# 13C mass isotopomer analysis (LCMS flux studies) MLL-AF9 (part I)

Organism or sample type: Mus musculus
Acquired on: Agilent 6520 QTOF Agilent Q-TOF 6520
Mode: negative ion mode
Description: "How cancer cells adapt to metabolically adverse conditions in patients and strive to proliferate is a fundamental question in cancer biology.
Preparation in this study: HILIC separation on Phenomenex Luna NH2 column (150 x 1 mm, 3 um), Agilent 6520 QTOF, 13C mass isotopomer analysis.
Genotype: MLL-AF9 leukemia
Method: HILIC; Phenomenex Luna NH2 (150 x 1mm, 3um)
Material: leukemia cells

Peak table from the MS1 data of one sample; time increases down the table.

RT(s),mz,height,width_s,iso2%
2046,211.077,1.6e3,56,-
2046,832.604,1.5e3,46,-
2049,271.151,1.2e3,39,-
2050,831.292,1.3e3,25,-
2051,656.544,1.4e3,12,-
2052,776.547,1.5e3,6,-
2053,583.548,1.6e3,74,-
2053,331.097,1.2e3,10,-
2054,211.077,1.5e3,13,-
2055,208.934,1.6e3,44,-
2056,683.580,1.3e3,15,-
2058,683.591,1.4e3,10,-
2058,328.032,1.3e3,48,-
2063,844.625,1.4e3,27,-
2064,467.141,1.3e3,21,-
2065,121.029,1.8e3,79,-
2067,809.584,1.2e3,22,-
2069,423.092,1.3e3,37,-
2071,631.488,1.5e3,24,-
2074,683.582,1.6e3,9,-
2074,331.097,1.3e3,8,-
2075,258.919,3.5e3,6,-
2075,756.558,1.5e3,31,-
2076,675.510,1.7e3,30,-
2076,208.932,1.3e3,23,-
2077,800.503,1.3e3,15,-
2079,465.146,5.1e3,7,-
2079,657.505,1.8e3,30,-
2080,631.554,1.2e3,27,-
2081,844.630,1.3e3,23,-
2085,604.513,1.4e3,57,-
2089,795.627,1.4e3,12,-
2090,331.100,1.4e3,37,-
2090,208.935,1.2e3,20,-
